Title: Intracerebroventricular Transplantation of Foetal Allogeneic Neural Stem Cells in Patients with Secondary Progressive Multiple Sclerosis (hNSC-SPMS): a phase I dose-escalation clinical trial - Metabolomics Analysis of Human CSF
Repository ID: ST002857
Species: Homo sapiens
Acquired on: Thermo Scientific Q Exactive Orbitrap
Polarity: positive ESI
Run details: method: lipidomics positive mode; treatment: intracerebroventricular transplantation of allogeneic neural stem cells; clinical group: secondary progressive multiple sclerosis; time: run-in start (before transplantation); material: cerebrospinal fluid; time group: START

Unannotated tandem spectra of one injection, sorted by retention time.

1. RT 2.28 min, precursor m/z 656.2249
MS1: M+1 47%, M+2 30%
62.9107 72, 65.0384 76, 130.0203 89, 164.8232 89, 183.8835 82, 208.1304 79, 213.0935 87, 509.5697 100

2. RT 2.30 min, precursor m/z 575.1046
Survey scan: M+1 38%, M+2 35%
53.9238 58, 133.9989 77, 199.2094 75, 237.9974 100, 240.1495 73, 426.1245 84

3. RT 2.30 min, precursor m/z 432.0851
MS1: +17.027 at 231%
73.0475 17, 91.0581 100, 135.0199 18, 167.0555 21, 361.0281 31, 362.0262 42, 430.1309 20

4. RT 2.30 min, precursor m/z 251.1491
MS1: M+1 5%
135.0806 14, 149.0452 10, 167.0554 100, 169.0337 6, 209.1023 25

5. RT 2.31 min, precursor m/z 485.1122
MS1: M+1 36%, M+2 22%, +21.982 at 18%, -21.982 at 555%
61.9794 21, 64.9072 23, 72.0803 22, 138.9026 25, 485.1110 100

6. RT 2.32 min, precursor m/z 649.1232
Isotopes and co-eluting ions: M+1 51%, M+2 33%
60.0796 75, 60.9952 81, 225.1755 100, 243.9520 80, 245.2198 93, 424.6941 88, 463.9722 93, 580.0460 93

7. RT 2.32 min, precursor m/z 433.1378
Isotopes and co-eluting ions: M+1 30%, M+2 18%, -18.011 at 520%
55.9731 5, 73.0477 14, 91.0579 100, 93.0545 12, 246.7964 7, 342.9975 8, 344.9763 20, 346.9739 10, 359.0272 33

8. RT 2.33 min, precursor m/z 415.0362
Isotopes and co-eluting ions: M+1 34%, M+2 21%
73.0476 23, 91.0579 100, 119.0856 5, 285.0091 16, 326.9670 4, 344.9761 65, 355.0693 29, 362.9870 2, 373.0810 3, 415.0356 14

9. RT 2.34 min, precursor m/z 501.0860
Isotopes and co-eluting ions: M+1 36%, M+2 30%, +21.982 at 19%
76.9623 75, 120.8670 82, 240.9841 100, 353.3617 90

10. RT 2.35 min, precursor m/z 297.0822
73.0474 6, 91.0579 23, 101.0668 4, 225.0428 12, 237.0797 11, 256.2634 11, 266.9984 20, 281.0512 32, 283.0303 100, 283.0615 6

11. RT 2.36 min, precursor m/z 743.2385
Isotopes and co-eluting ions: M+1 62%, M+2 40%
59.0613 100, 63.9610 9, 63.9643 8, 245.7859 12, 357.9320 12, 387.1701 9, 572.6805 10

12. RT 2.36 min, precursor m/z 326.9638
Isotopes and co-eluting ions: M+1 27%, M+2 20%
56.0774 98, 201.0976 84, 209.1338 96, 225.0423 100

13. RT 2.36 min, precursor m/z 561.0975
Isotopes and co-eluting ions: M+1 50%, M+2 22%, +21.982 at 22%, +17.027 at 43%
56.9997 69, 80.9156 86, 159.0380 92, 238.2372 87, 452.8542 100, 491.3401 100

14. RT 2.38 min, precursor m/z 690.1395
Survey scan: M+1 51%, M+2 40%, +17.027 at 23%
62.9798 13, 91.0579 65, 98.9116 18, 167.0556 88, 460.9489 20, 534.9667 100, 552.9816 28

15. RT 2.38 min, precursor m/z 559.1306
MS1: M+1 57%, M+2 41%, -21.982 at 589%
63.0547 33, 110.0174 42, 525.5704 42, 559.1279 100

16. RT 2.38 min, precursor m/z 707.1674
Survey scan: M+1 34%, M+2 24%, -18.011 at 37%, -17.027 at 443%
51.3156 67, 59.9548 67, 67.6055 67, 74.2676 80, 86.1324 81, 209.2175 87, 265.8271 100

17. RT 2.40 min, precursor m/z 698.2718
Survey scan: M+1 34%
88.1125 100, 174.0231 71, 208.8681 79, 242.9752 77, 268.1167 82, 544.0289 99, 615.3635 90, 655.0296 89

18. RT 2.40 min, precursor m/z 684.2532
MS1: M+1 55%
57.0401 61, 59.0611 64, 74.0972 100, 508.5195 89

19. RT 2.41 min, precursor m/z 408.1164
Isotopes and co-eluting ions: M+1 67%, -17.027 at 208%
91.0580 90, 188.1269 100, 189.8200 85, 357.1601 90

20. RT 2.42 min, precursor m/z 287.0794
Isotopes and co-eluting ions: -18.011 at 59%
75.9004 27, 177.2211 27, 193.0268 29, 227.0218 100, 227.0410 60, 229.0014 57, 247.0125 46, 263.0272 39, 268.8511 29

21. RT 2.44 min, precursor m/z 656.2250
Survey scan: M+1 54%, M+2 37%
65.0144 98, 71.1841 81, 88.7175 81, 107.6357 90, 109.9437 85, 126.3768 98, 178.2581 100, 190.6234 88, 334.4216 99, 585.9606 100

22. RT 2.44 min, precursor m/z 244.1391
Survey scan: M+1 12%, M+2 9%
82.9990 3, 101.0090 9, 119.0191 100, 137.0295 57, 142.0350 57, 160.0455 25, 161.0659 72, 179.0764 69, 184.0819 6, 202.0908 3

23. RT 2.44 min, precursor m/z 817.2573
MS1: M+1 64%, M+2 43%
59.0612 100, 280.2900 15, 290.3276 12, 313.3836 12, 342.2084 16, 490.0208 14, 510.0271 14, 560.0314 15

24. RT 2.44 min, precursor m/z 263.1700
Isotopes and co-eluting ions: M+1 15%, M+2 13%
101.0090 8, 119.0192 100, 137.0294 71, 161.0402 10, 161.0659 97, 179.0517 10, 179.0763 79

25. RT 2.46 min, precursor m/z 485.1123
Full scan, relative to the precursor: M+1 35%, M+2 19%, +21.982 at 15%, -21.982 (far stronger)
61.0036 42, 375.0286 61, 380.3080 58, 485.1180 100

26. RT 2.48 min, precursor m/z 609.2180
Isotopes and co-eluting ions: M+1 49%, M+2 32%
59.0613 100, 100.9269 3, 108.0484 4, 110.1408 3, 261.1671 4, 288.0509 4, 299.3680 3

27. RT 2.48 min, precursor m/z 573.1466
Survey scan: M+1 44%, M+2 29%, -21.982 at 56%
66.0686 19, 134.9471 27, 255.8140 23, 334.1198 22, 353.6819 24, 370.7271 23, 434.7722 30, 498.1252 26, 573.1434 100

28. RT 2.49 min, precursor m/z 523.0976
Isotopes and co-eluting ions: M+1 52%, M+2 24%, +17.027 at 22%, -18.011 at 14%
73.0476 26, 91.0579 100, 151.8356 8, 155.8786 9, 167.0555 33, 195.9251 8, 301.0571 11, 318.2148 9, 344.9755 11, 359.0281 35

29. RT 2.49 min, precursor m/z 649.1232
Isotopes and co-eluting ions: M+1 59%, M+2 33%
61.5677 73, 66.4080 71, 179.5807 81, 183.4636 96, 203.9685 86, 498.6705 100, 593.7009 97

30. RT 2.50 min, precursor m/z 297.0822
91.0581 24, 143.0127 4, 211.9416 4, 225.0427 10, 237.0783 25, 256.2628 16, 265.0200 7, 266.9985 20, 281.0500 27, 283.0302 100

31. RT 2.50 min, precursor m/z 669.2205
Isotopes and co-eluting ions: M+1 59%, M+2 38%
59.0613 100, 339.2020 4, 522.8651 5, 554.1954 4

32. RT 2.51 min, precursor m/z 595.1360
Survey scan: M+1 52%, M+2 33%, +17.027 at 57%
59.0612 19, 73.0475 18, 91.0579 100, 149.0456 9, 167.0552 52, 239.0932 11, 299.0610 8, 381.1494 6, 418.9955 8, 522.3476 6

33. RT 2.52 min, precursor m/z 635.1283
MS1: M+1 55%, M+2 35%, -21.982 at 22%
91.0578 29, 97.9381 12, 377.8122 13, 635.1295 100

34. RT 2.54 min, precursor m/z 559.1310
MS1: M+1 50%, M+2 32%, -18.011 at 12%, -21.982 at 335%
54.9903 68, 68.8827 57, 147.1489 67, 355.2298 64, 357.7883 62, 381.2219 62, 473.5255 69, 559.1335 100

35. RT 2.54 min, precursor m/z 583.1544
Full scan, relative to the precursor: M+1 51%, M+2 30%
73.0473 8, 91.0580 100, 146.8851 6, 289.9778 9, 326.0799 6, 345.3789 6, 400.1109 6, 458.9762 7, 527.8598 6, 533.8074 6

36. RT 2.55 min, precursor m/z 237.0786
55.3953 7, 79.4995 8, 99.1618 7, 108.8328 8, 116.4083 8, 223.0637 27, 237.0792 100

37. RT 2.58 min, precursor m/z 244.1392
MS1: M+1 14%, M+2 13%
101.0085 12, 119.0191 100, 137.0295 72, 142.0349 63, 160.0453 28, 161.0425 5, 161.0658 90, 179.0764 83, 184.0821 7, 202.0924 4

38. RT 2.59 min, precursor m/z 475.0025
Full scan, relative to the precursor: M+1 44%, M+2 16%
78.2066 24, 91.0579 100, 155.3154 24, 312.3187 24

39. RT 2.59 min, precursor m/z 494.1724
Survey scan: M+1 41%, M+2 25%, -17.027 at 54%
61.0125 63, 116.0553 69, 180.0619 100, 235.1254 76, 263.8419 94, 354.3730 72

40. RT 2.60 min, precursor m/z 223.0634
72.0485 6, 119.9573 6, 207.0330 19, 223.0638 100

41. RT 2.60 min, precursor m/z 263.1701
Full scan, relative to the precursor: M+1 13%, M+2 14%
101.0089 10, 104.9927 3, 119.0191 90, 137.0294 57, 161.0410 11, 161.0657 100, 179.0520 6, 179.0762 85, 203.1129 5, 221.1252 3

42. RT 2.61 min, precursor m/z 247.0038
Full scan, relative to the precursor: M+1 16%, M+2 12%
61.9911 20, 104.9927 100, 124.0869 76, 205.9892 19

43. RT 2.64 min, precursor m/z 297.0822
91.0578 29, 179.0547 5, 225.0439 13, 237.0777 6, 256.2635 24, 266.9989 14, 281.0505 29, 283.0304 100

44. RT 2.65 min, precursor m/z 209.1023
107.0493 4, 135.0804 55, 149.0233 81, 149.0450 11, 167.0342 4, 167.0553 100, 169.0348 5, 209.1017 6

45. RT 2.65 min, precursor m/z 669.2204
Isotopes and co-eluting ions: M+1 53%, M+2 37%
55.9056 13, 59.0613 100, 72.0592 15, 91.0578 17, 150.8288 17, 408.3674 19, 453.3264 17, 493.8097 18

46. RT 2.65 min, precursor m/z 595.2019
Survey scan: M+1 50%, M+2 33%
59.0612 100, 73.0477 27, 91.0579 87, 159.9908 27, 167.0555 50, 326.9293 28, 540.4735 30, 550.2764 24

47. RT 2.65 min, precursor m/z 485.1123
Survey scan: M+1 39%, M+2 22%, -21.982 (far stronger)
55.9906 55, 65.0790 53, 155.1754 68, 188.8474 76, 224.1835 74, 485.1191 100

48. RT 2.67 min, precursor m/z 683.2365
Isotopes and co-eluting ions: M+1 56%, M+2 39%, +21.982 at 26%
59.0612 100, 97.9233 4, 241.9659 4, 274.0643 4

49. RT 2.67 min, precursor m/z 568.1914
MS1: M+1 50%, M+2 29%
50.4409 26, 63.8081 29, 66.1845 34, 85.4706 29, 184.7282 35, 194.1878 37, 211.6228 35, 217.5672 35, 237.0788 82, 299.0611 100

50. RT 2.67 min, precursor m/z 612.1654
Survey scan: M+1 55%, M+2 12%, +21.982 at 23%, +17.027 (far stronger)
91.0207 61, 91.0579 87, 133.0677 71, 228.0016 100, 292.0826 78, 446.4199 76, 543.2244 98

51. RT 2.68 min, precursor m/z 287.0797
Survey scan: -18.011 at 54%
56.5915 29, 64.4533 25, 66.7788 30, 68.1790 33, 97.7362 31, 111.1172 35, 119.3821 33, 147.5113 30, 227.0214 100, 227.0407 49

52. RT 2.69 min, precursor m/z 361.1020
59.8605 81, 65.0585 92, 349.7204 100

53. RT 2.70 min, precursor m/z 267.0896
68.0511 84, 69.2016 85, 76.8401 79, 79.7460 94, 93.4672 92, 106.3572 92, 118.1838 93, 120.9740 98, 123.9634 100, 192.7500 94

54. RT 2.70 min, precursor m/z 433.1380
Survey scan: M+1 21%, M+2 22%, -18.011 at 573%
58.9219 67, 112.0653 85, 138.8896 100, 230.0468 90

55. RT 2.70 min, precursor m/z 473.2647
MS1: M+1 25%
51.4166 66, 60.3220 61, 60.3251 64, 137.1891 73, 138.9206 91, 149.5598 70, 164.5869 77, 188.5767 100, 219.8384 88

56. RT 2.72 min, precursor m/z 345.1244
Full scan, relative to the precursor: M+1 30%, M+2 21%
58.0647 8, 88.0581 11, 198.8870 11, 261.0307 100, 315.9256 10

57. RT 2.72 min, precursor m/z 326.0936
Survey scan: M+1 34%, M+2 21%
50.9723 20, 171.2077 23, 245.9557 22, 250.8407 26, 261.0308 100, 323.8229 27

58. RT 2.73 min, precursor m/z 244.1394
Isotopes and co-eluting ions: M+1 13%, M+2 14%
101.0086 9, 119.0192 100, 137.0295 53, 142.0350 61, 160.0455 30, 161.0408 3, 161.0657 83, 179.0525 4, 179.0763 72, 184.0816 3

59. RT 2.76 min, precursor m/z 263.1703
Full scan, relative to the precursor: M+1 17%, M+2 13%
101.0088 6, 119.0192 96, 137.0296 62, 143.0560 3, 161.0282 4, 161.0400 15, 161.0658 100, 179.0512 9, 179.0763 84, 203.1121 6

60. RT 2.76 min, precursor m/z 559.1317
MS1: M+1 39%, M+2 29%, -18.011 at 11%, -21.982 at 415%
62.3523 83, 65.4008 87, 70.7711 79, 71.5300 76, 82.3406 87, 107.2251 76, 112.6972 70, 117.3069 80, 254.0714 82, 393.3947 100

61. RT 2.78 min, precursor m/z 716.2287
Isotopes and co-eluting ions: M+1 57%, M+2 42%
50.9112 82, 52.4116 76, 185.0055 100, 301.5352 95, 686.2789 90

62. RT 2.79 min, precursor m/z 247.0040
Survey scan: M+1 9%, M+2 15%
104.9926 100, 124.0870 91, 124.0959 20, 128.9247 20, 140.0037 23

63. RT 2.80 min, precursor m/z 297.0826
73.0477 9, 81.9654 8, 91.0580 23, 225.0432 17, 235.2183 8, 256.2636 12, 263.9369 8, 266.9980 19, 281.0500 41, 283.0304 100

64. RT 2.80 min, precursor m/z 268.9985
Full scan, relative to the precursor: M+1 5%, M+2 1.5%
60.6074 20, 61.5146 18, 76.7368 19, 92.6393 23, 94.8639 25, 104.9928 100, 109.2497 23, 122.3015 24, 178.3702 21, 258.5216 26

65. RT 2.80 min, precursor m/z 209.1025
60.9787 2, 107.0492 6, 135.0805 69, 149.0234 75, 149.0434 13, 167.0554 100, 169.0345 7, 209.1015 7

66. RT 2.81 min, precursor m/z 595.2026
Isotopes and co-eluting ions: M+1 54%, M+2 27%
59.0612 100, 59.3009 31, 72.8763 34, 73.5568 38, 77.6045 32, 79.7449 33, 85.7010 34, 167.6964 34, 344.4383 35, 373.3834 40

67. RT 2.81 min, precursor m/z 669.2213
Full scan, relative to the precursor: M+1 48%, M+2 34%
59.0612 100, 105.0578 24, 151.9015 25, 189.2161 26, 199.8216 27, 291.2359 29, 315.7270 26

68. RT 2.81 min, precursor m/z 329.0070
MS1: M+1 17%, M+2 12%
53.9862 40, 104.9926 100, 126.0375 47, 142.0537 45

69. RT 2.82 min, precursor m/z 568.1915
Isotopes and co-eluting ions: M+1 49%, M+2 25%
78.9215 64, 146.9545 55, 181.8058 57, 208.0780 67, 229.8116 60, 264.7840 58, 299.0613 100, 318.8464 58, 397.4063 76, 412.6943 67

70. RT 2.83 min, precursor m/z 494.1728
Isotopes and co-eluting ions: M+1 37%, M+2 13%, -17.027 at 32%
111.8511 89, 128.9594 72, 148.9556 100, 193.1441 94, 430.0722 97

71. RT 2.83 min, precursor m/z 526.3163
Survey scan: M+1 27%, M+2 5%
51.2645 66, 58.5059 58, 63.2694 73, 70.2948 78, 73.1793 74, 93.2807 76, 192.4160 84, 209.1185 100, 213.3584 85

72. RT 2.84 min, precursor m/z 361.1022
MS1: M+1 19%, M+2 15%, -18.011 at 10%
62.2639 51, 62.8102 61, 77.8902 52, 89.6421 67, 134.2399 66, 139.4008 70, 170.7608 67, 258.9974 77, 277.0060 100

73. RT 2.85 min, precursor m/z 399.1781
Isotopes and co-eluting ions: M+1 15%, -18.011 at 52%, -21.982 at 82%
50.0259 53, 56.9918 58, 64.0877 52, 178.2300 61, 399.1752 100

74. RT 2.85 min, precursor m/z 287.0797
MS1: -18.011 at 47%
92.0348 85, 150.9041 95, 198.7944 82, 262.9254 100

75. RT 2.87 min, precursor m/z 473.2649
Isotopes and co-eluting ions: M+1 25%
59.0612 100, 62.6460 54, 91.3715 71, 102.3897 63, 124.2326 77, 276.6419 72, 303.0495 73, 340.5442 76

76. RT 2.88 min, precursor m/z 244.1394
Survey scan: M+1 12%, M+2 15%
101.0090 9, 119.0191 100, 124.0246 4, 137.0294 69, 142.0349 67, 160.0452 28, 161.0658 81, 179.0526 3, 179.0762 74, 184.0821 3

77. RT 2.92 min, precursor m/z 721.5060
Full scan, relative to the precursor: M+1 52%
59.0613 100, 65.9868 14, 183.0993 15, 332.8162 15, 347.7964 15, 421.5104 19, 516.9899 19, 610.1861 17, 706.0337 20

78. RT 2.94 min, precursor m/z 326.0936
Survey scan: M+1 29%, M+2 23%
71.9777 10, 93.0443 11, 261.0300 100, 293.1107 12, 296.2433 13, 314.7245 11

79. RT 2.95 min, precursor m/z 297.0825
91.0579 33, 178.1503 9, 225.0420 13, 256.2633 36, 266.9984 16, 281.0505 22, 283.0300 100

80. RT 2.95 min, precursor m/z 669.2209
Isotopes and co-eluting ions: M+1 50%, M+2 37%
59.0612 100, 78.9181 23, 118.8716 26, 402.3488 28, 419.4409 31, 643.1389 26

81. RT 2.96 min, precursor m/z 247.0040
53.0128 18, 104.9930 100, 121.0169 22, 121.9940 40, 124.0871 67, 140.0038 25, 163.0207 24, 164.0403 29, 182.0510 44, 205.9883 41

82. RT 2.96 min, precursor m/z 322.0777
83.9701 22, 102.8879 19, 134.9372 22, 190.8055 22, 204.8328 20, 248.1610 25, 298.7293 24, 299.0622 100

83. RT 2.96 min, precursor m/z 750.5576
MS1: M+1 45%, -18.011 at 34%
70.0656 72, 74.9814 75, 88.1128 83, 275.3233 92, 314.1264 83, 323.0845 89, 498.5397 98, 544.6799 92, 635.5890 90, 709.8448 100

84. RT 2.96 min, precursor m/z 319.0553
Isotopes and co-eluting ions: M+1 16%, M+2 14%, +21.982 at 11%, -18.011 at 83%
59.3194 73, 62.8363 86, 119.1463 80, 124.3664 100, 137.8327 81, 283.8988 97

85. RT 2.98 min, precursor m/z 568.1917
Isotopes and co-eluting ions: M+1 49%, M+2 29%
59.6387 72, 78.1680 85, 80.1762 98, 123.6904 84, 137.7726 81, 280.5710 100, 287.5085 97, 302.9050 86

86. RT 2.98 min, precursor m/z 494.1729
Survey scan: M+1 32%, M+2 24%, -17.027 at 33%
92.0861 100, 95.0808 88, 101.9441 89, 104.9227 85, 271.7628 96

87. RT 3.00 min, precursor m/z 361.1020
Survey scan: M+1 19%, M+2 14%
61.9137 15, 78.0330 18, 78.8693 18, 105.8589 19, 119.0886 20, 140.0540 23, 212.0910 21, 258.9974 58, 277.0079 100

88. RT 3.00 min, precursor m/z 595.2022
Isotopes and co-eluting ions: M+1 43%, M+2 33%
59.0614 100, 91.0578 48, 108.0588 53, 279.8242 52

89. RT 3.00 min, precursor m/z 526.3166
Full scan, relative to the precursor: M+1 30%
177.1359 77, 251.1643 100, 377.4177 83, 478.9951 91

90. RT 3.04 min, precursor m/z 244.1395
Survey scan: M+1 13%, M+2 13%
101.0087 8, 119.0192 100, 137.0296 60, 142.0349 59, 160.0454 32, 161.0410 4, 161.0658 84, 179.0514 5, 179.0763 69, 184.0819 5

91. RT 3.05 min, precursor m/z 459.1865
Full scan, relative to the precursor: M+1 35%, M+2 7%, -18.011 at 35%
57.8215 79, 59.8766 70, 60.9043 73, 74.8294 88, 76.6782 78, 224.2848 100, 399.1611 100

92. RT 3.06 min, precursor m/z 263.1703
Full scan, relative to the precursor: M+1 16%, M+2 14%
101.0088 8, 104.9925 3, 119.0191 84, 137.0295 57, 161.0400 21, 161.0658 100, 179.0521 13, 179.0762 74, 203.1119 7, 221.1228 4

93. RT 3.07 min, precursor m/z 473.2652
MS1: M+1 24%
59.0168 40, 59.0613 100, 63.0695 41, 76.8923 54, 87.0097 48, 201.1569 53, 204.1310 54

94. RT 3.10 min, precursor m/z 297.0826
62.9344 7, 73.0476 13, 90.9803 7, 91.0578 34, 225.0441 18, 256.2631 34, 266.9981 18, 281.0509 25, 283.0309 100

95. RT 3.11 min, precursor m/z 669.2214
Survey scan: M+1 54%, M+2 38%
59.0613 100, 77.5770 40, 94.0648 43, 224.3555 44, 456.4081 49

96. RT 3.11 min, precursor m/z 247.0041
104.9925 100, 121.9933 44, 124.0870 93, 140.0039 41, 145.0098 29, 163.0194 42, 164.0157 29, 182.0265 33, 182.0512 70, 205.9880 76

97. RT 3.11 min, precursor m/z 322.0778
85.1305 30, 92.2444 29, 94.7801 30, 115.8810 30, 182.5429 30, 182.5612 30, 248.4907 39, 295.0830 36, 299.0618 100, 308.4846 36

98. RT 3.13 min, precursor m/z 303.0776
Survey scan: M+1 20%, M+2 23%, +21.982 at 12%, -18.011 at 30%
67.9871 57, 68.9147 52, 91.0231 55, 180.8126 60, 261.0313 100

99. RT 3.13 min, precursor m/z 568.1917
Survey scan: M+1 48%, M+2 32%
57.0891 68, 117.8410 85, 190.1298 85, 223.0614 94, 338.2014 89, 460.3504 100

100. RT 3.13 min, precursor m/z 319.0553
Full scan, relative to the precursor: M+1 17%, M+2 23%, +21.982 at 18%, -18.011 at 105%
56.1250 79, 69.8388 82, 81.4987 79, 91.1492 100, 101.3177 92, 118.2872 97, 123.4808 92, 152.1376 99, 217.0747 95, 244.8475 97
